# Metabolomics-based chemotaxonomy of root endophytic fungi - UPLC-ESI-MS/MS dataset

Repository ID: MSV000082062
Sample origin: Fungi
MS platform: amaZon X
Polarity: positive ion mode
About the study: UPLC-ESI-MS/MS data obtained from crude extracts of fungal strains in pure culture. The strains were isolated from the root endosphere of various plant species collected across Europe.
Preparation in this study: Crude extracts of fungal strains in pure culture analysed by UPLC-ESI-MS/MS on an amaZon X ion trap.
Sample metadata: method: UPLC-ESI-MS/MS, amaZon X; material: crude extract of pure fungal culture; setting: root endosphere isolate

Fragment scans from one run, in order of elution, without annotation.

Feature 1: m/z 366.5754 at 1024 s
m/z 200.0525 : 7; 204.0965 : 5; 216.0010 : 97; 217.0280 : 11; 230.0258 : 75; 231.0736 : 12; 244.0709 : 22; 258.0202 : 9; 270.0200 : 6; 272.0813 : 5; 279.0984 : 5; 282.0360 : 23; 283.0715 : 5; 284.0905 : 16; 286.0916 : 5; 296.0857 : 100; 297.0623 : 16; 348.1580 : 7

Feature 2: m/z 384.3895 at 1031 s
m/z 216.0110 : 39; 217.0639 : 9; 230.0741 : 8; 244.0303 : 15; 245.0252 : 2; 258.0621 : 10; 270.0686 : 5; 272.0694 : 6; 282.1077 : 3; 296.0316 : 5; 300.0970 : 4; 366.1325 : 100; 367.1249 : 22

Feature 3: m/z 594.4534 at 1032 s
m/z 264.2363 : 27; 265.2118 : 9; 282.2064 : 11; 296.2678 : 25; 297.2718 : 6; 324.2647 : 27; 325.1637 : 3; 338.2863 : 100; 339.2433 : 13; 340.1677 : 3; 342.2971 : 52; 343.2392 : 10; 516.4808 : 12; 534.5065 : 11; 575.5137 : 3; 576.4318 : 17; 577.4504 : 7; 578.3499 : 4

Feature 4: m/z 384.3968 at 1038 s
m/z 216.0338 : 43; 217.0019 : 6; 230.0525 : 9; 244.0612 : 14; 245.0303 : 2; 258.0553 : 10; 259.1081 : 2; 270.0355 : 2; 272.0796 : 5; 282.1145 : 3; 296.0480 : 7; 297.0134 : 2; 300.0880 : 7; 366.1501 : 100; 367.1543 : 25; 368.1620 : 2

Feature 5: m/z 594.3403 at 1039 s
m/z 264.3016 : 20; 282.2458 : 6; 296.2301 : 25; 324.2768 : 22; 338.2858 : 100; 339.2700 : 16; 340.2052 : 7; 342.2567 : 50; 343.3134 : 7; 365.2196 : 8; 448.1310 : 8; 509.1469 : 7; 516.5759 : 6; 534.4561 : 16; 575.3322 : 6; 576.4061 : 21; 577.5796 : 8; 578.2870 : 9

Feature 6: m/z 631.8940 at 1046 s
m/z 200.0122 : 26; 214.0964 : 6; 280.0789 : 9; 281.1905 : 9; 293.1328 : 100; 294.1033 : 12; 319.0717 : 13; 340.3719 : 5; 349.2100 : 14; 350.1451 : 20; 368.1974 : 20; 375.2054 : 18; 462.8837 : 5; 586.3539 : 8; 597.3706 : 7; 611.1157 : 6; 613.3550 : 9; 615.3855 : 15

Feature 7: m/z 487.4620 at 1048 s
m/z 191.0462 : 3; 305.1099 : 18; 306.0953 : 2; 331.2056 : 3; 343.2154 : 4; 374.0543 : 3; 377.1596 : 3; 431.0914 : 3; 441.2561 : 5; 445.0450 : 100; 445.7019 : 5; 446.0683 : 25; 447.0649 : 52; 447.9650 : 4; 467.8246 : 3; 470.3681 : 4; 471.2038 : 5; 485.3315 : 4

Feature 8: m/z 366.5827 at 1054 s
m/z 199.9655 : 6; 204.0111 : 7; 216.0087 : 98; 216.9853 : 14; 230.0215 : 65; 231.0100 : 8; 244.0527 : 33; 245.0725 : 6; 257.9830 : 7; 270.0129 : 5; 272.1177 : 4; 279.0501 : 4; 282.0083 : 18; 284.0673 : 17; 296.0569 : 100; 297.0361 : 23; 310.0875 : 6; 348.1791 : 8

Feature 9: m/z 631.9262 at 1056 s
m/z 199.9875 : 28; 281.2301 : 28; 293.2091 : 46; 319.2099 : 83; 350.1448 : 19; 368.1426 : 32; 375.1018 : 100; 376.2908 : 17; 390.2216 : 22; 439.1624 : 17; 584.9183 : 16; 586.2426 : 21; 602.4828 : 16; 612.2892 : 40; 613.4031 : 17; 614.5662 : 25; 615.3585 : 77; 615.5879 : 20

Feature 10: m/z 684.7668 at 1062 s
m/z 268.9314 : 4; 284.9682 : 2; 342.9267 : 3; 354.9879 : 19; 356.0161 : 8; 358.9458 : 5; 359.9474 : 5; 360.3429 : 3; 360.9167 : 8; 361.7852 : 2; 373.7805 : 3; 374.2182 : 3; 376.1716 : 3; 393.3451 : 2; 393.7626 : 2; 428.9934 : 100; 429.9882 : 31; 430.9789 : 14

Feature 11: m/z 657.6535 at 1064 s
m/z 284.9904 : 2; 313.2025 : 4; 318.7339 : 2; 319.1920 : 100; 320.1885 : 19; 321.1927 : 4; 322.2220 : 3; 339.2222 : 4; 342.3417 : 5; 375.2148 : 49; 376.2081 : 7; 575.4014 : 5; 592.3465 : 3; 593.4896 : 3; 611.9355 : 3; 632.0180 : 2; 638.1965 : 3; 647.3968 : 2

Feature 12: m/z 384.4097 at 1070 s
m/z 216.0316 : 40; 217.0641 : 4; 230.0161 : 8; 244.0507 : 11; 245.0397 : 3; 258.0645 : 11; 272.0489 : 6; 282.0795 : 4; 296.0623 : 5; 297.0286 : 2; 300.1064 : 5; 366.1429 : 100; 367.1471 : 24

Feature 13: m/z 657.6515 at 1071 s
m/z 307.1627 : 4; 319.2017 : 100; 320.1437 : 11; 352.2444 : 4; 375.2054 : 53; 376.2192 : 13; 377.1868 : 6; 380.1514 : 5; 384.2150 : 4; 537.5530 : 4; 560.5846 : 4; 577.5491 : 4; 593.3746 : 4; 616.1553 : 4; 616.8325 : 4; 638.2983 : 5; 638.6402 : 6; 639.3585 : 5

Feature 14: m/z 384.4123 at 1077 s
m/z 216.0077 : 48; 217.0533 : 4; 230.0453 : 6; 244.0569 : 12; 245.0624 : 2; 258.0365 : 15; 259.0818 : 2; 272.0931 : 6; 282.0914 : 3; 284.0412 : 2; 296.1037 : 6; 300.1160 : 7; 366.1303 : 100; 367.1100 : 25

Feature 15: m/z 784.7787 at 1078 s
m/z 552.5382 : 32; 576.6156 : 29; 599.4703 : 76; 600.4764 : 100; 602.4283 : 29; 613.3392 : 27; 644.3342 : 28; 663.3674 : 31; 667.1720 : 75; 708.7423 : 29; 718.7745 : 34; 736.1557 : 30; 736.5071 : 28; 738.3299 : 36; 738.7592 : 59; 765.1772 : 43; 779.8071 : 34; 782.4977 : 31

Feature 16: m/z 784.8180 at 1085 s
m/z 528.4614 : 37; 575.4156 : 35; 577.4056 : 39; 597.3651 : 43; 598.5432 : 31; 599.3588 : 100; 615.3437 : 40; 736.0515 : 29; 739.4449 : 37; 752.7816 : 32; 758.4909 : 30; 762.3661 : 33; 763.8700 : 34; 764.1024 : 39; 764.3170 : 32; 767.5413 : 33; 773.6625 : 31; 780.5256 : 29

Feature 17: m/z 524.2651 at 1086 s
m/z 419.1110 : 22; 465.1183 : 72; 466.0644 : 46; 483.0607 : 15; 499.6673 : 13; 500.0919 : 14; 500.5901 : 20; 501.0194 : 85; 501.4254 : 100; 501.8453 : 95; 502.2355 : 96; 502.7469 : 75; 503.2098 : 59; 503.6083 : 42; 503.9208 : 28; 504.4200 : 21; 504.9120 : 8; 505.0993 : 8

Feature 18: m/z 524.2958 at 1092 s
m/z 419.0787 : 13; 420.1048 : 14; 465.0942 : 97; 466.1125 : 52; 483.0036 : 8; 484.0556 : 10; 484.5220 : 9; 484.8499 : 8; 501.1192 : 100; 501.7647 : 100; 502.1221 : 86; 502.4421 : 73; 502.7765 : 64; 503.1179 : 68; 503.5569 : 47; 503.7060 : 7; 504.1509 : 26; 505.0980 : 6

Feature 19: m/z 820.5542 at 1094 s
m/z 662.0298 : 3; 663.2375 : 2; 782.3245 : 7; 783.2979 : 3; 784.2905 : 100; 785.2422 : 51; 800.2788 : 9; 801.3022 : 6; 802.2703 : 93; 803.2613 : 43

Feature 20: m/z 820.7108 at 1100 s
m/z 662.1448 : 3; 663.0949 : 3; 782.3640 : 6; 783.3550 : 3; 784.2721 : 100; 785.2266 : 61; 786.3005 : 3; 800.2138 : 8; 800.3845 : 4; 801.3622 : 6; 802.2797 : 96; 803.2127 : 45; 804.2467 : 7

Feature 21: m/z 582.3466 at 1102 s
m/z 370.0111 : 57; 371.0107 : 20; 378.1012 : 12; 382.0179 : 11; 410.0420 : 14; 411.0508 : 47; 419.1016 : 33; 420.0228 : 10; 424.0354 : 16; 437.0875 : 36; 438.0688 : 15; 479.0542 : 31; 483.0388 : 100; 484.1291 : 27; 536.0811 : 61; 537.0869 : 20; 554.0815 : 69; 555.1066 : 14

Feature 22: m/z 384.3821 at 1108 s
m/z 203.9932 : 2; 216.0199 : 43; 217.0599 : 6; 230.0631 : 7; 244.0741 : 15; 245.0571 : 4; 258.0629 : 10; 259.0986 : 3; 272.0666 : 7; 282.0412 : 4; 284.0855 : 4; 296.0542 : 6; 300.1154 : 7; 366.1448 : 100; 367.1485 : 18

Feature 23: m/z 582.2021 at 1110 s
m/z 369.0139 : 11; 370.0115 : 62; 370.9630 : 12; 382.0408 : 18; 391.0947 : 13; 411.0631 : 63; 419.0384 : 26; 420.0096 : 15; 421.0835 : 11; 424.1031 : 20; 437.0712 : 30; 445.7124 : 10; 478.9841 : 29; 483.0152 : 100; 484.0982 : 16; 536.0836 : 81; 537.0884 : 21; 554.0582 : 58

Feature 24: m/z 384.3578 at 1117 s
m/z 216.0011 : 41; 216.9814 : 6; 230.0639 : 9; 244.0299 : 16; 244.9853 : 2; 258.1103 : 10; 272.0945 : 3; 282.0637 : 3; 284.0978 : 6; 296.1115 : 7; 300.0416 : 5; 328.0531 : 2; 366.1625 : 100; 367.1917 : 20

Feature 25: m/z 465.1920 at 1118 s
m/z 267.9910 : 3; 330.8164 : 3; 350.9882 : 3; 371.6827 : 3; 372.3090 : 3; 399.1191 : 5; 400.0012 : 8; 400.9780 : 12; 416.8437 : 5; 417.0300 : 12; 417.9550 : 3; 419.0393 : 100; 420.0370 : 14; 421.0771 : 9; 437.7468 : 5; 438.7404 : 3; 446.9887 : 3; 451.1688 : 5

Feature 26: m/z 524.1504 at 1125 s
m/z 419.0604 : 21; 420.0764 : 11; 465.1172 : 90; 466.0776 : 55; 477.9335 : 9; 485.1575 : 11; 499.1455 : 16; 500.2660 : 11; 501.0098 : 89; 501.5829 : 100; 501.9600 : 89; 502.4549 : 89; 502.7632 : 41; 503.0745 : 55; 503.3807 : 53; 503.7691 : 26; 504.0617 : 12; 504.3503 : 11

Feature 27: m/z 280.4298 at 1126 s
m/z 120.0465 : 3; 148.0449 : 7; 153.0052 : 14; 180.0172 : 100; 181.0634 : 6; 182.0424 : 13; 231.0165 : 2; 243.1297 : 2; 248.0658 : 3; 249.0411 : 2; 252.1107 : 4; 262.8867 : 3; 263.1858 : 3; 264.9554 : 3; 277.8201 : 2

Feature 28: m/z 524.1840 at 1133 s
m/z 419.0279 : 9; 420.0793 : 10; 465.0749 : 72; 466.0700 : 37; 477.8652 : 14; 483.8071 : 6; 484.4335 : 8; 484.8433 : 10; 500.4755 : 16; 501.0034 : 89; 501.3109 : 81; 502.1153 : 100; 502.5217 : 64; 502.7637 : 42; 503.1766 : 43; 503.8143 : 7; 504.4464 : 14; 505.3676 : 14

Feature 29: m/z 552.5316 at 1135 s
m/z 359.8634 : 20; 361.8163 : 100; 379.9541 : 15; 486.7242 : 16; 490.0927 : 16; 490.5042 : 15; 491.2202 : 25; 491.6912 : 27; 492.4465 : 22; 493.0018 : 18; 493.2016 : 16; 494.1334 : 17; 495.2734 : 16; 496.2951 : 28; 512.2751 : 14; 523.0758 : 23; 534.0288 : 21; 543.2812 : 17

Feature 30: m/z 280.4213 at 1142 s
m/z 110.0303 : 3; 137.0552 : 3; 139.0446 : 2; 147.8580 : 3; 153.0283 : 13; 154.0339 : 4; 168.1306 : 3; 180.0113 : 100; 180.9710 : 5; 182.0484 : 13; 225.0071 : 2; 230.0679 : 5; 232.0222 : 3; 249.0115 : 4; 252.0853 : 3; 261.9046 : 2; 264.8976 : 2; 270.2406 : 3

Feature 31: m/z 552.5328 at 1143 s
m/z 362.8986 : 36; 445.2120 : 51; 473.1798 : 39; 474.2107 : 57; 475.3657 : 39; 482.0224 : 21; 488.5534 : 16; 493.8356 : 15; 495.8666 : 41; 497.5531 : 30; 504.5531 : 100; 508.1779 : 19; 530.5883 : 41; 533.6170 : 32; 535.3342 : 46; 535.7161 : 15; 542.8217 : 20; 545.2714 : 28

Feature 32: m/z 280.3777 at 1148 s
m/z 120.0226 : 8; 147.9689 : 5; 149.1025 : 4; 153.0487 : 13; 154.0312 : 3; 177.9522 : 4; 180.0265 : 100; 181.0250 : 9; 182.0164 : 10; 231.1031 : 7; 245.1868 : 5; 248.0978 : 5; 252.1015 : 6; 252.9465 : 3; 263.1082 : 2

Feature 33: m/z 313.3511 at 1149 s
m/z 108.0841 : 28; 109.0611 : 75; 123.0724 : 41; 133.0846 : 70; 136.9280 : 17; 179.0220 : 37; 191.1781 : 19; 197.1772 : 23; 203.0528 : 21; 215.1483 : 26; 219.0532 : 23; 239.2404 : 40; 249.9494 : 22; 257.1756 : 63; 261.1154 : 20; 268.8341 : 29; 295.9937 : 42; 305.9931 : 100

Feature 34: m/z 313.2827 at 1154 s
m/z 107.1153 : 45; 108.9300 : 36; 111.0849 : 93; 123.1261 : 92; 137.0533 : 47; 141.0527 : 30; 149.1681 : 66; 155.8660 : 46; 201.0609 : 34; 211.1153 : 30; 237.1295 : 85; 257.0501 : 37; 270.7095 : 51; 278.3345 : 69; 295.1305 : 47; 295.8030 : 66; 299.7405 : 62; 311.2718 : 100

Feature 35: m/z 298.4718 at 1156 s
m/z 147.9836 : 3; 153.0069 : 5; 180.0319 : 63; 181.0284 : 5; 181.9977 : 3; 279.2093 : 8; 280.0642 : 100; 281.0382 : 16

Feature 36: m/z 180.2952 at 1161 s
m/z 120.1159 : 32; 153.0217 : 38; 155.8347 : 24; 158.9492 : 100; 159.8502 : 65; 160.8944 : 14; 161.8025 : 41; 163.9273 : 23; 178.1156 : 28
